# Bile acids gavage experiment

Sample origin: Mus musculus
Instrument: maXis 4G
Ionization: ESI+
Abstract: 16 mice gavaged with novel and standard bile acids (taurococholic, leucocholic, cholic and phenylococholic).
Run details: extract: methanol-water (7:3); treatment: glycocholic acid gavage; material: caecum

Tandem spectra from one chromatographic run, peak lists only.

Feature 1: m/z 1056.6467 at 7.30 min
(104.1078,12) | (341.3018,19) | (342.3092,11) | (524.3724,21) | (525.3730,9) | (526.3138,12) | (526.3808,9) | (546.3513,100) |
(547.3541,39) | (548.2902,18)

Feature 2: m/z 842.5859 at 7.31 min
(86.1034,1) | (104.1110,32) | (487.2766,32) | (488.2811,7) | (489.2785,1) | (546.2629,2) | (546.3499,100) | (547.3522,27) |
(548.2873,2) | (548.3527,5)

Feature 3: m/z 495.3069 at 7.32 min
(98.9883,42) | (104.1124,12) | (116.9942,5) | (125.0056,7) | (155.0117,83) | (173.0199,9) | (184.0740,100) | (185.0791,5) |
(313.2738,7) | (495.3018,6)

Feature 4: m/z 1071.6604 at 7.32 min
(104.1108,12) | (524.3635,14) | (525.3724,5) | (546.3492,100) | (547.3542,34) | (548.2947,34) | (548.3553,7) | (549.2916,7) |
(550.3912,5) | (1069.7152,5)

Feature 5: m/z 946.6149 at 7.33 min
(104.1109,18) | (155.0158,5) | (341.3046,9) | (466.3249,6) | (482.3138,4) | (487.2708,8) | (524.3707,6) | (546.3510,100) |
(547.3547,22) | (548.2917,4)

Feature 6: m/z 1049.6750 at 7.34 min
(104.1106,5) | (341.3010,19) | (421.2699,7) | (508.2983,8) | (524.3682,100) | (525.3711,35) | (526.3106,41) | (526.3774,6) |
(527.3156,8) | (1047.7345,7)

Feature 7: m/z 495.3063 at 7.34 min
(95.0956,6) | (98.9900,75) | (104.1110,12) | (116.9980,7) | (125.0057,10) | (155.0123,100) | (156.0116,7) | (173.0195,24) |
(184.0748,79) | (185.0752,7)

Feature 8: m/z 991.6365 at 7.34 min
(104.1113,6) | (184.0738,8) | (341.3025,11) | (466.3254,92) | (467.3296,22) | (524.3679,100) | (525.3723,31) | (526.3073,13) |
(526.3689,6) | (546.3508,21)

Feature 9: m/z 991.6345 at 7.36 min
(341.3035,8) | (448.3161,5) | (466.3273,100) | (467.3314,27) | (468.3364,4) | (524.3685,69) | (525.3713,21) | (526.3127,13) |
(526.3748,4) | (546.3497,10)

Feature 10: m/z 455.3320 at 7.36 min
(107.0901,4) | (109.1096,3) | (115.0407,42) | (119.0873,4) | (161.1316,4) | (189.1042,3) | (217.1623,3) | (265.1645,3) |
(363.2824,7) | (455.3308,100)

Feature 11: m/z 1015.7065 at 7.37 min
(184.0771,13) | (461.2589,10) | (488.3035,17) | (524.3721,24) | (546.3477,30) | (548.2928,95) | (549.2953,23) | (550.3862,100) |
(551.3837,43) | (572.3602,12)

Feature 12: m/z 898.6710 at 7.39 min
(294.3170,12) | (312.3277,8) | (341.3077,13) | (342.3113,4) | (448.3174,12) | (455.3284,25) | (466.3271,100) | (467.3264,32) |
(468.3294,7) | (526.3126,10)

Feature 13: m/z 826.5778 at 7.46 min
(88.0434,10) | (106.0549,20) | (155.0140,16) | (341.3026,100) | (342.3062,23) | (354.2924,11) | (421.2677,35) | (508.3005,13) |
(526.3116,29) | (530.3616,15)

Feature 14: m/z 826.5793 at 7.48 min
(106.0536,16) | (155.0123,11) | (260.0533,8) | (267.2664,8) | (341.3021,100) | (342.3074,27) | (421.2703,28) | (508.2993,15) |
(526.3110,32) | (530.3562,10)

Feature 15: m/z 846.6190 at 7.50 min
(104.1102,39) | (341.3069,20) | (466.3318,10) | (487.2786,41) | (546.3507,100) | (547.3569,23) | (548.2959,34) | (548.3570,9) |
(549.2924,12) | (808.0126,11)

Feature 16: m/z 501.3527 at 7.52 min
(113.0647,10) | (123.0472,9) | (126.0299,7) | (131.0926,7) | (159.1227,9) | (313.2702,12) | (316.7444,8) | (341.3143,9) |
(499.3690,7) | (501.3523,100)

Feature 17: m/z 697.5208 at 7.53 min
(103.0660,4) | (155.1037,4) | (169.0294,7) | (177.1616,4) | (345.2260,5) | (346.2697,19) | (347.2727,8) | (375.2485,5) |
(395.2530,4) | (697.5194,100)

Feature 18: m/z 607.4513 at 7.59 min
(84.0902,2) | (279.2271,3) | (289.0618,2) | (293.1741,2) | (337.2346,59) | (338.2394,5) | (339.2450,4) | (342.3126,2) |
(487.2842,3) | (607.4497,100)

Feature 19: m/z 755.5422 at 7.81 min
(184.0751,17) | (287.2348,3) | (376.3115,3) | (377.2646,27) | (378.2688,4) | (379.2772,3) | (401.2041,2) | (401.2642,100) |
(402.2672,25) | (403.2675,3)

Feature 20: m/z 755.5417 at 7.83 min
(184.0745,4) | (377.2647,34) | (378.2689,7) | (379.2725,1) | (401.2635,100) | (402.2672,24) | (403.2707,3)

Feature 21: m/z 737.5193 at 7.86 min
(184.0731,11) | (245.2247,7) | (263.2343,19) | (377.2626,75) | (378.2659,100) | (379.2703,81) | (380.2753,19) | (411.1998,24) |
(412.2048,7) | (413.1965,10)

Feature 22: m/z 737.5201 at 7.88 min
(184.0762,24) | (245.2274,16) | (263.2364,30) | (337.2678,13) | (377.2626,55) | (378.2662,100) | (379.2711,64) | (380.2740,25) |
(411.2024,23) | (413.1975,11)

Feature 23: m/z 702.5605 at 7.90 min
(184.0745,10) | (347.1946,21) | (348.1965,5) | (348.2857,100) | (349.2883,19) | (350.2901,2) | (377.2637,45) | (378.2681,9) |
(379.2699,1)

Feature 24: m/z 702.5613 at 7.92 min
(109.1050,2) | (184.0747,23) | (279.2245,2) | (347.1938,22) | (348.2001,5) | (348.2856,100) | (349.2877,22) | (350.3064,2) |
(377.2630,40) | (378.2657,10)

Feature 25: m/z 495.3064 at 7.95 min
(86.1024,7) | (98.9896,36) | (123.0485,6) | (125.0067,7) | (140.0698,100) | (141.0744,7) | (155.0120,61) | (173.0172,8) |
(184.0753,48) | (341.3082,9)

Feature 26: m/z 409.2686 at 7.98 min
(93.0804,4) | (105.0759,3) | (109.0343,3) | (109.1076,7) | (113.0030,100) | (123.0464,19) | (124.0515,5) | (151.1418,4) |
(155.0130,5) | (169.0275,43)

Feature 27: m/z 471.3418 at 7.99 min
(98.9862,9) | (121.0697,6) | (137.0604,8) | (152.0822,6) | (190.0805,6) | (213.0916,6) | (221.1188,6) | (321.2662,10) |
(322.2829,10) | (471.3424,100)

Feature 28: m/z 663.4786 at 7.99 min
(278.2193,5) | (307.2216,5) | (309.1244,13) | (323.1850,7) | (337.2355,9) | (348.2831,6) | (349.2377,11) | (367.2397,5) |
(543.2486,5) | (663.4816,100)

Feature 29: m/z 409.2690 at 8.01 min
(95.0900,4) | (107.0890,6) | (113.0041,100) | (123.0484,12) | (132.1045,4) | (133.0343,4) | (139.0192,7) | (155.0156,6) |
(169.0280,51) | (323.1724,5)

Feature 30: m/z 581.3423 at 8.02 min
(95.0907,14) | (109.1046,8) | (118.0830,7) | (121.1032,6) | (145.0887,100) | (184.0753,59) | (247.2431,6) | (339.2889,65) |
(340.2904,20) | (545.3162,7)

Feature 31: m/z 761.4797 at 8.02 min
(124.9966,3) | (169.0296,5) | (184.0751,100) | (185.0771,12) | (377.2665,5) | (378.2772,3) | (403.2759,4) | (404.2781,3) |
(483.2384,3) | (761.4809,13)

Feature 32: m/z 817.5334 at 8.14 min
(111.1246,6) | (113.0045,11) | (137.1363,6) | (147.1026,5) | (169.0287,100) | (170.0315,5) | (184.0743,50) | (297.2757,12) |
(299.2918,5) | (409.2701,27)

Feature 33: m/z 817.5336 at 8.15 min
(113.0022,15) | (169.0277,100) | (170.0297,7) | (177.1140,6) | (184.0734,39) | (221.2278,12) | (297.2785,13) | (298.2737,5) |
(409.2717,23) | (411.2816,6)

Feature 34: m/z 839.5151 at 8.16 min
(133.0887,10) | (169.0259,18) | (184.0743,6) | (187.0376,5) | (209.0817,5) | (409.2718,5) | (431.2522,100) | (432.2531,22) |
(433.2568,16) | (457.2667,6)

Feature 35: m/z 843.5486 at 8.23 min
(113.0028,21) | (147.1028,9) | (169.0277,100) | (184.0726,10) | (187.0400,25) | (373.2088,13) | (409.2682,20) | (431.2488,19) |
(432.2600,9) | (435.2831,8)

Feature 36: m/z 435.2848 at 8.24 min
(81.0727,3) | (95.0897,12) | (109.1019,3) | (113.0033,100) | (137.1346,3) | (139.0161,3) | (150.1019,3) | (152.0811,5) |
(169.0281,62) | (170.0323,3)

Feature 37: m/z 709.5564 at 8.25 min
(177.1089,2) | (353.2637,100) | (354.2684,29) | (355.2715,4) | (377.2661,30) | (378.2639,10) | (379.2794,92) | (380.2815,22) |
(381.2865,4) | (461.2534,2)

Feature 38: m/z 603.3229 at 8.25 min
(104.1097,16) | (125.0058,8) | (145.0862,9) | (184.0745,100) | (247.0384,13) | (265.0418,26) | (339.0863,8) | (339.2856,21) |
(459.2477,21) | (603.3204,16)

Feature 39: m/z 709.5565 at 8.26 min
(349.2137,1) | (351.2273,2) | (353.2640,100) | (354.2689,20) | (355.2723,3) | (377.2657,10) | (378.2739,1) | (379.2803,76) |
(380.2831,20) | (381.2854,3)

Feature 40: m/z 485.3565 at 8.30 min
(124.1257,4) | (177.0603,5) | (179.0685,4) | (236.0513,4) | (253.1480,4) | (295.1528,4) | (321.2731,31) | (341.2927,4) |
(483.3683,7) | (485.3571,100)

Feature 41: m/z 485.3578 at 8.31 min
(173.0168,5) | (319.2684,6) | (321.2701,31) | (322.2769,11) | (349.1995,7) | (389.2462,4) | (399.3144,4) | (483.3662,8) |
(483.3887,8) | (485.3541,100)

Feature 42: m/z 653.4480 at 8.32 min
(113.0642,2) | (193.0838,3) | (214.1463,6) | (325.2788,3) | (341.3022,2) | (349.2099,100) | (350.1664,3) | (350.2136,27) |
(351.2203,2) | (353.2643,12)

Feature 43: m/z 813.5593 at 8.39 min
(184.0748,62) | (185.0775,3) | (191.0072,5) | (453.2305,6) | (454.2395,3) | (455.2465,6) | (457.2671,100) | (458.2693,30) |
(459.2813,13) | (460.2789,2)

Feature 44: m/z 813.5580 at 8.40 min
(169.0297,6) | (184.0740,100) | (185.0768,5) | (379.2827,6) | (453.2313,6) | (455.3057,3) | (456.3061,4) | (457.2672,87) |
(458.2747,27) | (459.2777,12)

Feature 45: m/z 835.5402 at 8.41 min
(184.0758,8) | (379.2792,7) | (447.2201,4) | (479.2484,100) | (479.3049,10) | (479.3421,4) | (480.2473,22) | (481.2612,14) |
(481.3235,5) | (481.3607,5)

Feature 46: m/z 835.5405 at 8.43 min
(184.0730,12) | (379.2817,6) | (447.2202,7) | (479.2494,100) | (479.3093,5) | (479.3492,5) | (480.2521,19) | (481.2603,10) |
(481.3581,11) | (651.5280,4)

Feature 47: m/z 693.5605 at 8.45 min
(133.0882,1) | (337.1589,2) | (337.2704,100) | (338.2723,22) | (339.2780,4) | (379.2809,57) | (380.2848,12) | (381.2907,2) |
(691.4706,1)

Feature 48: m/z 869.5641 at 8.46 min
(113.0030,16) | (169.0273,100) | (170.0285,10) | (185.0201,6) | (187.0387,47) | (249.2535,4) | (435.2863,12) | (436.2857,4) |
(437.3001,5) | (457.2719,7)

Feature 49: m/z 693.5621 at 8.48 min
(140.0726,3) | (147.1056,4) | (184.0749,5) | (303.2224,3) | (325.2148,4) | (337.1676,4) | (337.2718,100) | (338.2723,21) |
(379.2781,47) | (380.2845,12)

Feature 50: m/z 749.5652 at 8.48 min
(113.0043,14) | (133.0889,12) | (143.1062,8) | (169.0273,100) | (175.1378,9) | (184.0746,84) | (185.0797,19) | (187.0368,51) |
(350.2981,9) | (425.2804,11)

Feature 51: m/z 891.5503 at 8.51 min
(96.0643,6) | (153.0534,6) | (184.0715,14) | (187.0403,8) | (341.3016,5) | (457.2652,100) | (458.2738,24) | (459.2799,28) |
(460.2773,6) | (480.2342,7)

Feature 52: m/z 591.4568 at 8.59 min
(104.1100,3) | (136.1262,1) | (184.0732,1) | (293.2096,22) | (294.2091,3) | (321.1882,1) | (321.2394,20) | (322.2453,2) |
(545.4138,1) | (591.4569,100)

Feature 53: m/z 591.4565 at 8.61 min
(104.1084,2) | (140.0788,2) | (176.9982,2) | (184.0756,3) | (293.2079,38) | (294.2125,5) | (321.2390,26) | (322.2437,4) |
(323.2474,3) | (591.4564,100)

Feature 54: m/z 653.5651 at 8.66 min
(89.0647,4) | (205.1305,4) | (297.2782,4) | (335.2556,4) | (337.2689,100) | (338.2727,23) | (339.2841,100) | (340.2893,26) |
(341.3004,4) | (342.8870,4)

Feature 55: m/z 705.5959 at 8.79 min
(125.0058,1) | (177.1190,1) | (184.0744,20) | (185.0791,2) | (363.2856,100) | (364.2892,25) | (365.3019,93) | (366.3028,18) |
(367.3020,3) | (377.2430,6)

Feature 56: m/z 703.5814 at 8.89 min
(133.0899,5) | (184.0742,24) | (185.0771,4) | (205.1455,3) | (355.2475,3) | (363.2436,7) | (363.2853,100) | (364.2884,19) |
(365.3015,24) | (366.3003,5)

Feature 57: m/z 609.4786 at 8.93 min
(104.1112,6) | (184.0755,23) | (185.0737,3) | (258.1141,3) | (269.0175,5) | (283.2657,6) | (325.2118,5) | (327.2250,100) |
(328.2326,17) | (447.2177,4)

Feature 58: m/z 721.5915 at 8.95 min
(133.0881,9) | (169.0296,10) | (184.0735,100) | (185.0717,8) | (363.2879,50) | (364.2799,7) | (365.2973,20) | (381.2943,44) |
(382.2988,7) | (425.2846,8)

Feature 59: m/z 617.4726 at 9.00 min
(123.0464,8) | (135.0892,6) | (148.0058,8) | (157.0752,6) | (319.2221,100) | (320.2328,10) | (321.2373,89) | (327.2249,13) |
(479.2581,6) | (617.4708,10)

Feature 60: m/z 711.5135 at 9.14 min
(133.0918,9) | (135.0055,9) | (147.0949,9) | (177.0907,9) | (177.1082,8) | (199.0952,9) | (203.1635,10) | (271.1570,11) |
(280.1803,9) | (711.5109,100)

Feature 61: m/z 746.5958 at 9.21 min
(89.0655,19) | (103.0773,14) | (131.1078,15) | (133.0881,26) | (147.1051,12) | (184.0749,100) | (191.1131,11) | (191.1283,10) |
(205.1428,16) | (603.5278,18)

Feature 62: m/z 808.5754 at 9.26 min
(89.0653,7) | (103.0805,15) | (133.0920,7) | (146.9854,13) | (147.1036,11) | (177.1101,7) | (184.0751,100) | (186.0761,6) |
(205.1425,7) | (207.9968,16)

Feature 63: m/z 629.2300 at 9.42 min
(225.0433,7) | (237.1176,7) | (299.1133,10) | (309.1275,8) | (310.1294,7) | (331.1005,100) | (332.0996,12) | (333.1133,17) |
(343.0992,43) | (627.4460,7)

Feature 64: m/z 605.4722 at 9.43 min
(265.0465,2) | (279.2301,2) | (307.2234,43) | (308.2263,12) | (309.1317,4) | (309.2239,2) | (310.1198,3) | (321.2397,24) |
(322.2381,8) | (605.4743,100)

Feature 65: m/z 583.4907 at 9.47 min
(133.1022,8) | (135.1218,10) | (147.1180,11) | (149.1361,7) | (179.1472,9) | (217.1973,22) | (235.2035,16) | (253.2116,12) |
(299.1386,100) | (300.1427,17)

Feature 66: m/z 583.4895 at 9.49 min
(81.0747,10) | (121.1052,13) | (135.1198,11) | (201.1614,7) | (217.1931,16) | (299.1030,7) | (299.1396,100) | (300.1454,8) |
(301.1571,9) | (315.1678,7)

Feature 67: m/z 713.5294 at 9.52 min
(89.0646,4) | (135.0049,5) | (159.1419,3) | (175.1376,3) | (177.1130,3) | (199.0958,4) | (213.1088,4) | (323.2504,3) |
(324.2628,3) | (713.5311,100)

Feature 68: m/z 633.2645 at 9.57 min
(97.0671,7) | (158.9662,7) | (301.1705,7) | (311.1439,6) | (331.0996,12) | (333.1154,100) | (334.1191,17) | (343.0950,7) |
(345.1167,28) | (633.2691,9)

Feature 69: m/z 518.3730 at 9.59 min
(135.0039,13) | (249.0665,12) | (305.1262,28) | (306.1324,9) | (361.1910,100) | (362.1905,20) | (363.2000,7) | (417.2561,47) |
(418.2587,10) | (473.3145,9)

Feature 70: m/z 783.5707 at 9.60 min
(133.0892,8) | (146.9812,11) | (177.1127,7) | (184.0741,100) | (193.1212,3) | (199.0924,4) | (393.2982,10) | (413.2593,4) |
(414.2681,3) | (601.5171,4)

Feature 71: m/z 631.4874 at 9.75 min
(135.0045,10) | (244.9819,6) | (321.2379,55) | (322.2458,14) | (333.1863,6) | (333.2384,100) | (334.2446,21) | (335.2426,7) |
(352.2510,6) | (631.4905,21)

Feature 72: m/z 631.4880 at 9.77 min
(132.9840,5) | (135.0063,4) | (158.9670,8) | (195.0996,5) | (321.2391,53) | (322.2411,14) | (333.2389,100) | (334.2418,20) |
(629.4791,4) | (631.4804,10)

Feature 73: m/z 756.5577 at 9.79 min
(89.0626,12) | (103.0773,6) | (181.0823,6) | (184.0759,100) | (191.1292,8) | (213.1087,6) | (226.9511,9) | (295.1095,7) |
(447.2482,7) | (756.5613,50)

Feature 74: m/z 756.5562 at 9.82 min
(123.0492,5) | (125.0122,3) | (146.9866,4) | (184.0751,50) | (227.1274,4) | (483.2690,4) | (534.8724,2) | (618.5786,3) |
(754.5501,4) | (756.5585,100)

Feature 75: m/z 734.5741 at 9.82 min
(184.0733,35) | (264.2664,18) | (265.2605,19) | (282.2764,56) | (300.2879,23) | (536.4995,11) | (554.5110,100) | (555.5119,44) |
(572.5157,25) | (573.5240,10)

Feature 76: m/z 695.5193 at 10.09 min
(137.0604,10) | (158.9663,10) | (203.1695,10) | (226.9508,10) | (237.1159,8) | (279.1174,9) | (397.2639,8) | (559.5130,10) |
(693.4598,8) | (695.5247,100)

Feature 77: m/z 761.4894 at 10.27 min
(184.0742,100) | (185.0726,8) | (191.1304,14) | (226.9504,12) | (270.9796,8) | (693.5046,39) | (694.5046,16) | (715.4857,21) |
(716.4636,12) | (717.4927,9)

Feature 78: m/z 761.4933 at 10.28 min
(99.0822,8) | (147.0998,9) | (184.0749,100) | (226.9469,15) | (265.2015,9) | (283.1124,10) | (352.9066,7) | (693.5195,30) |
(715.4779,28) | (716.4854,10)

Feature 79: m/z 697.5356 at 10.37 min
(175.0394,7) | (223.0992,9) | (237.1061,6) | (244.9772,6) | (264.2679,10) | (321.2338,6) | (323.2580,21) | (324.2579,9) |
(397.2707,7) | (697.5359,100)

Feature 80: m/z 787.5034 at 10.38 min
(177.1102,20) | (184.0752,100) | (232.9056,13) | (270.9776,9) | (327.1767,8) | (443.3173,9) | (719.5243,67) | (720.5312,25) |
(721.5221,10) | (787.5114,16)

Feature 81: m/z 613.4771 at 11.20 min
(123.0439,13) | (135.0051,31) | (181.0843,8) | (237.1100,6) | (251.1227,6) | (283.2591,7) | (295.1510,6) | (449.2368,7) |
(481.2623,9) | (613.4772,100)

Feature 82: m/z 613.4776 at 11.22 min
(135.0041,12) | (267.1208,5) | (283.2616,10) | (310.1340,5) | (313.2692,5) | (324.2025,7) | (333.2293,5) | (337.1588,5) |
(481.2549,7) | (613.4775,100)

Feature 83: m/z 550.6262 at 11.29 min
(135.0062,3) | (267.1279,4) | (381.1752,4) | (389.2661,3) | (449.2483,9) | (479.2493,6) | (481.2592,5) | (482.2729,7) |
(484.2827,4) | (550.6260,100)

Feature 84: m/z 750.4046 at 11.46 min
(181.0852,7) | (205.0944,7) | (251.1328,6) | (270.9783,11) | (481.2731,7) | (494.2587,6) | (709.3820,100) | (710.3823,45) |
(711.3760,71) | (712.3901,14)

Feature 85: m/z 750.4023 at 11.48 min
(226.9547,4) | (252.1410,4) | (293.1425,5) | (449.2370,5) | (481.2729,8) | (709.3103,5) | (709.3803,100) | (710.3839,39) |
(711.3792,43) | (712.3779,15)

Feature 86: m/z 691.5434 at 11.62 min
(134.9972,9) | (176.0687,8) | (181.0922,6) | (226.9496,13) | (249.1803,7) | (295.1538,6) | (353.2723,10) | (363.2774,7) |
(403.2766,8) | (691.5515,100)

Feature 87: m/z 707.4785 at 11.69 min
(90.9822,9) | (135.0014,7) | (193.0899,7) | (251.1283,12) | (295.1561,7) | (325.2076,9) | (639.4928,100) | (640.4944,47) |
(641.5074,15) | (663.4503,7)

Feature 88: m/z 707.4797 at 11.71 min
(209.0765,7) | (226.9547,8) | (237.1127,7) | (325.2126,7) | (495.2629,9) | (552.3496,7) | (607.3925,11) | (639.4230,7) |
(639.4952,100) | (640.4955,45)

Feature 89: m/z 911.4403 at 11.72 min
(117.0961,5) | (135.0043,9) | (158.9640,14) | (161.0225,7) | (226.9504,100) | (227.9592,4) | (294.9411,12) | (369.0028,5) |
(397.2250,6) | (732.4827,5)

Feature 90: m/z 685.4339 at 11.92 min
(175.0375,2) | (181.0758,2) | (295.0211,2) | (351.2395,2) | (481.2246,3) | (481.2612,7) | (482.2768,2) | (572.2914,2) |
(609.3985,2) | (685.4300,100)

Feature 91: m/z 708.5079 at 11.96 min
(439.2056,9) | (495.2600,53) | (496.2606,11) | (551.3257,100) | (552.3329,31) | (607.3877,69) | (608.3930,34) | (639.4990,8) |
(663.4510,37) | (664.4561,14)

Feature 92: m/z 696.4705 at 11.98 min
(153.0538,5) | (163.0832,6) | (181.0916,6) | (249.1455,5) | (251.1487,5) | (560.4555,11) | (560.5010,100) | (561.5029,49) |
(562.5104,9) | (563.5166,8)

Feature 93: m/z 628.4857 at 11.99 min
(123.0467,7) | (217.0825,6) | (219.2181,6) | (222.1192,6) | (251.1146,8) | (293.1313,6) | (385.2410,6) | (560.4940,100) |
(561.5021,48) | (562.4982,13)

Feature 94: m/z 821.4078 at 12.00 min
(147.0104,6) | (226.9538,7) | (280.9580,5) | (283.1158,6) | (461.3771,5) | (481.2693,5) | (549.2511,9) | (685.4302,100) |
(686.4366,39) | (687.4323,18)

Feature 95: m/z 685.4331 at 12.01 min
(685.4296,100)

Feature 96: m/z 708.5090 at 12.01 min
(495.2589,58) | (496.2634,25) | (551.3231,91) | (552.3275,24) | (553.3329,8) | (607.3866,100) | (608.3897,44) | (609.3987,11) |
(663.4478,65) | (664.4489,26)

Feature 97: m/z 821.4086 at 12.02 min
(156.0653,5) | (162.9975,7) | (189.0551,6) | (216.9207,9) | (226.9491,13) | (270.9652,7) | (685.4305,100) | (686.4312,48) |
(687.4413,6) | (688.4424,7)

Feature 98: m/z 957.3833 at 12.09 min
(226.9518,62) | (227.9518,13) | (237.1111,10) | (293.1385,29) | (293.1702,11) | (295.1145,12) | (295.1521,100) | (296.1537,12) |
(297.1294,10) | (685.4329,9)

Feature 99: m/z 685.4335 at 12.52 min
(123.0469,4) | (237.1096,5) | (267.1144,4) | (301.2032,4) | (481.2679,11) | (615.4835,12) | (616.4985,7) | (617.4945,5) |
(683.6207,4) | (685.4304,100)

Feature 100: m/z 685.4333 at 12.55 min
(123.0446,4) | (198.9556,4) | (325.1566,5) | (449.2439,5) | (479.2545,5) | (481.2467,7) | (496.2639,4) | (615.5089,11) |
(616.5021,5) | (685.4331,100)
